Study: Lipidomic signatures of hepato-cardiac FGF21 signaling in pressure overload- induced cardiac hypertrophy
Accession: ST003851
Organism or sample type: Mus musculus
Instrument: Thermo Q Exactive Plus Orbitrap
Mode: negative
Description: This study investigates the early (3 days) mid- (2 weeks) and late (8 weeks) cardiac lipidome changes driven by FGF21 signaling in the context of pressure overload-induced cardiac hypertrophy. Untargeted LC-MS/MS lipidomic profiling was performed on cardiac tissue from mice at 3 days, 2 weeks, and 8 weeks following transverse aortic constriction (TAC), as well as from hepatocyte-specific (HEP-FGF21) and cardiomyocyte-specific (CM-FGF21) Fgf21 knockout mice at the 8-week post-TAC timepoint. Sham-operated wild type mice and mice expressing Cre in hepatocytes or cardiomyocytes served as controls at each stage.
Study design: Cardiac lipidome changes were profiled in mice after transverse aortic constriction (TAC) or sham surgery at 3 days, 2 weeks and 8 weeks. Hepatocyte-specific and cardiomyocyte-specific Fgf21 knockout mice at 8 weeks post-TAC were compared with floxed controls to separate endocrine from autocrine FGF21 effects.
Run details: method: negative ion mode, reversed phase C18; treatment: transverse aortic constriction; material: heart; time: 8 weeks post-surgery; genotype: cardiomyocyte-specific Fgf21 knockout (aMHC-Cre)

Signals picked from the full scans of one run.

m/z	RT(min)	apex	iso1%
381.0200	13.88	6.1e4	-
621.0381	13.88	6.1e4	-
651.0481	13.88	6.0e4	-
749.5885	13.89	3.5e5	52
1100.7698	13.89	2.4e5	79
782.6103	13.89	1.3e5	-
174.9550	13.89	1.0e5	-
675.0474	13.89	8.1e4	-
874.6344	13.91	2.2e5	62
1000.7389	13.92	2.2e5	60
301.0118	13.92	6.1e4	-
199.8502	13.93	2.5e5	-
435.0275	13.93	6.2e4	-
1026.7546	13.94	1.7e5	73
308.9981	13.94	8.7e4	-
255.0261	13.94	7.1e4	-
230.9878	13.94	6.6e4	-
332.9984	13.94	6.2e4	-
691.0419	13.94	6.0e4	-
938.6866	13.97	1.1e5	-
175.8877	13.97	9.8e4	-
232.9295	13.97	7.7e4	-
180.9907	13.97	6.3e4	-
348.9935	13.97	6.3e4	-
299.1492	13.97	6.2e4	-
160.9727	13.97	6.0e4	-
1007.7336	13.98	3.9e5	53
210.8479	13.98	1.7e5	-
698.6314	13.98	1.6e5	-
245.0039	13.98	9.4e4	-
385.0113	13.98	8.4e4	-
238.9321	13.98	8.4e4	-
623.0342	13.98	7.0e4	-
1034.7586	13.98	6.8e4	-
169.0071	13.98	6.4e4	-
493.0497	13.98	6.1e4	-
176.8584	14.00	1.6e5	-
162.8872	14.00	9.4e4	-
1076.7701	14.00	8.8e4	-
385.0314	14.00	6.8e4	-
